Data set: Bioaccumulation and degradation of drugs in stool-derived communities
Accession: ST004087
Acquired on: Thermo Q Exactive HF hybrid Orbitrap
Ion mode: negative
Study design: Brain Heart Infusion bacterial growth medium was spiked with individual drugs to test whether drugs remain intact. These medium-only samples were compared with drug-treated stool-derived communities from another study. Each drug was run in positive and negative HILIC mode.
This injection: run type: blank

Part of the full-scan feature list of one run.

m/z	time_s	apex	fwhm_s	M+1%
111.008	129	2.2e4	2	-
122.975	129	4.4e4	34	-
77.004	129	4.0e4	19	-
170.987	129	3.0e4	7	-
326.903	129	1.0e5	28	-
274.890	129	4.2e4	10	-
194.082	129	3.8e4	19	-
101.980	129	2.9e4	9	-
247.082	129	4.4e4	4	-
288.947	129	2.8e4	6	-
303.007	129	2.7e4	4	-
400.793	129	2.5e4	6	-
109.010	129	2.3e4	4	-
181.899	129	2.1e4	3	-
208.934	130	1.1e5	7	-
424.797	130	4.1e4	12	-
136.894	130	3.7e4	20	-
429.037	130	2.3e4	4	-
156.030	130	2.2e4	2	-
178.883	130	3.1e4	4	-
502.760	130	2.8e4	2	-
137.986	130	6.9e4	10	-
262.854	130	5.0e4	7	-
215.033	130	3.5e4	8	-
262.002	130	3.3e4	4	-
215.009	130	2.8e4	6	-
196.921	130	2.7e4	3	-
264.882	130	2.6e4	5	-
267.874	130	2.3e4	2	-
417.037	130	2.2e4	2	-
123.019	130	2.2e4	5	-
172.957	130	9.7e4	7	-
174.956	130	5.8e4	7	-
199.886	130	5.2e4	16	-
332.804	130	4.4e4	11	-
179.902	130	4.1e4	10	-
377.813	130	3.1e4	14	-
380.809	130	2.7e4	5	-
112.003	130	2.6e4	3	-
126.019	130	2.5e4	5	-
186.933	130	2.5e4	2	-
188.912	130	2.2e4	3	-
342.836	130	2.1e4	2	-
273.891	131	8.5e4	16	-
210.931	131	4.9e4	6	-
326.830	131	4.6e4	19	-
218.963	131	3.6e4	11	-
190.932	131	3.5e4	5	-
173.045	131	2.7e4	2	-
332.848	131	2.2e4	2	-
230.882	131	1.6e5	9	-
339.838	131	9.7e4	16	-
112.989	131	7.4e4	9	-
139.998	131	4.3e4	13	-
68.984	131	3.3e4	9	-
193.009	131	3.0e4	1	-
141.985	131	2.2e4	2	-
112.962	131	2.0e5	4	-
398.794	131	6.4e4	11	-
232.879	131	5.9e4	7	-
178.904	131	5.8e4	9	-
250.884	131	4.4e4	15	-
170.833	131	3.9e4	9	-
124.885	131	3.3e4	7	-
74.024	131	3.1e4	18	-
234.158	131	2.9e4	8	-
145.086	131	2.7e4	2	-
376.813	132	1.8e5	21	-
330.807	132	1.2e5	14	-
90.987	132	9.4e4	16	-
375.845	132	7.2e4	3	-
187.813	132	5.9e4	2	-
186.865	132	5.0e4	16	-
130.059	132	4.6e4	16	-
94.916	132	3.9e4	2	-
145.861	132	3.7e4	2	-
374.817	132	3.0e4	1	-
274.997	132	2.3e4	3	-
188.861	132	1.2e5	3	-
130.957	132	1.0e5	5	-
320.778	132	9.6e4	2	-
366.783	132	9.1e4	1	-
168.875	132	8.0e4	2	-
130.874	132	6.3e4	3	-
316.833	132	6.1e4	2	-
190.858	132	5.3e4	2	-
322.775	132	4.8e4	1	-
316.801	132	4.4e4	2	-
171.871	132	4.3e4	2	-
183.848	132	3.9e4	4	-
127.025	133	2.4e5	2	-
113.006	133	1.6e5	5	-
213.879	133	1.1e5	4	-
299.919	133	8.1e4	4	-
170.944	133	6.4e4	14	-
88.003	133	6.4e4	13	-
127.869	133	5.8e4	2	-
164.796	133	1.7e5	5	-
142.050	133	1.3e5	80	-
172.842	133	1.2e5	2	-
222.842	133	7.7e4	4	-
163.897	133	7.2e4	3	-
168.831	133	5.2e4	2	-
160.270	133	4.5e4	2	-
163.424	133	4.2e4	3	-
128.998	133	2.4e5	3	-
70.945	133	2.0e5	2	-
110.898	133	2.0e5	3	-
221.903	133	1.8e5	3	-
199.754	133	1.4e5	2	-
223.029	133	1.3e5	2	-
72.942	133	1.3e5	3	-
125.872	133	1.3e5	4	-
153.868	133	1.3e5	3	-
225.026	133	1.2e5	2	-
130.995	133	1.2e5	3	-
152.883	133	1.1e5	2	-
217.865	133	9.8e4	2	-
63.956	133	7.6e4	2	-
64.455	133	7.2e4	2	-
132.946	133	7.1e4	3	-
174.839	133	7.1e4	2	-
123.008	133	4.5e4	57	-
299.866	134	2.4e5	3	-
179.840	134	2.4e5	2	-
181.837	134	2.1e5	2	-
159.845	134	2.1e5	3	-
164.873	134	1.8e5	4	-
209.833	134	1.7e5	2	-
203.799	134	1.7e5	2	-
215.868	134	1.5e5	3	-
96.921	134	1.4e5	3	-
150.886	134	1.4e5	2	-
263.890	134	1.2e5	3	-
288.712	134	1.2e5	2	-
124.040	134	1.1e5	45	-
220.798	134	9.8e4	3	-
154.927	134	9.6e4	4	-
348.668	134	8.8e4	3	-
290.710	134	8.6e4	2	-
64.454	134	8.2e4	3	-
218.800	134	8.0e4	2	-
301.863	134	7.8e4	3	-
155.865	134	6.5e4	2	-
275.824	134	6.2e4	2	-
344.674	134	6.1e4	2	-
211.874	134	5.5e4	2	-
232.854	134	5.5e4	3	-
176.836	134	5.3e4	2	-
215.877	134	5.0e4	3	-
156.925	134	5.0e4	4	-
362.645	134	4.8e4	2	-
80.974	134	4.7e4	4	-
119.907	134	4.7e4	3	-
297.869	134	2.0e5	3	-
164.875	134	1.8e5	4	-
261.893	134	1.6e5	3	-
267.848	134	1.4e5	4	-
346.671	134	1.1e5	3	-
220.853	134	1.1e5	13	-
127.869	134	9.5e4	2	-
298.741	134	9.4e4	3	-
241.849	134	7.2e4	3	-
296.744	134	7.0e4	3	-
223.839	134	6.2e4	2	-
333.839	134	6.2e4	2	-
223.900	134	6.0e4	2	-
118.463	134	4.1e4	4	-
104.938	134	3.6e4	4	-
265.851	135	1.9e5	4	-
119.946	135	1.7e5	4	-
164.798	135	1.5e5	4	-
319.827	135	1.0e5	5	-
228.070	135	1.0e5	10	-
308.769	135	9.5e4	4	-
172.097	135	7.1e4	5	-
121.943	135	6.5e4	5	-
117.055	135	5.3e4	5	-
143.864	135	2.4e5	3	-
174.864	135	1.4e5	11	-
306.773	135	1.2e5	4	-
322.775	135	8.4e4	2	-
368.781	135	7.8e4	6	-
136.894	135	6.2e4	2	-
242.852	135	6.2e4	3	-
318.798	135	5.8e4	2	-
184.876	135	4.4e4	7	-
102.956	135	1.3e5	4	-
320.778	135	1.1e5	2	-
130.874	135	1.1e5	2	-
366.784	135	9.9e4	2	-
165.074	135	9.2e4	35	-
222.850	135	8.5e4	10	-
142.981	135	6.2e4	2	-
171.871	135	6.0e4	2	-
179.902	135	5.7e4	2	-
186.865	135	5.4e4	2	-
388.766	135	5.0e4	3	-
321.018	135	3.9e4	5	-
139.872	135	3.4e4	3	-
